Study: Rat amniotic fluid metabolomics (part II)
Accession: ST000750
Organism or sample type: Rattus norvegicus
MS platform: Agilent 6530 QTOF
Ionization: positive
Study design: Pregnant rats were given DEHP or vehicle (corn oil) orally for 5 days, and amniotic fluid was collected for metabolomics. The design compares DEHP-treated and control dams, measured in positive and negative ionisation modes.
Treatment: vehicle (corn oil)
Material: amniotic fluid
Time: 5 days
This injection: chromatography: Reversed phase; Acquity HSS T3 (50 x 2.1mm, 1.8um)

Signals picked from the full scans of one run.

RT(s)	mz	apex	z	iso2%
1481	824.540	1.6e4	1	-
1481	757.050	1.4e4	-	-
1485	750.545	1.1e4	1	-
1485	394.750	1.0e4	-	-
1486	790.573	2.1e4	1	-
1486	768.585	1.1e4	1	27
1489	782.568	3.3e5	1	12
1489	760.586	1.8e5	1	12
1489	399.770	1.1e5	2	-
1489	783.064	2.1e4	-	-
1489	779.558	1.7e4	2	-
1489	478.329	1.4e4	1	6
1489	844.537	1.2e4	1	19
1489	850.553	1.9e4	1	-
1490	840.530	1.6e4	1	44
1492	755.603	1.2e4	-	-
1493	816.587	2.2e4	1	-
1494	856.588	3.2e4	1	18
1494	436.782	1.1e4	2	-
1496	881.757	1.6e4	1	21
1496	695.574	3.2e4	1	14
1496	671.574	2.0e4	1	18
1497	809.589	2.0e4	-	-
1499	768.557	1.4e4	1	-
1499	403.755	1.0e4	2	-
1500	832.583	2.8e5	1	14
1500	810.600	1.4e5	1	14
1500	424.778	7.0e4	2	-
1500	833.079	1.6e4	-	-
1500	890.539	1.2e4	1	48
1500	506.361	1.1e4	1	-
1501	900.569	1.4e4	1	-
1504	808.584	1.7e5	1	-
1504	786.601	7.2e4	1	14
1504	412.777	4.9e4	2	-
1504	876.570	1.1e4	1	-
1509	742.573	1.3e4	1	25
1510	687.500	2.4e4	1	14
1512	695.574	3.2e4	1	-
1512	881.756	1.3e4	-	-
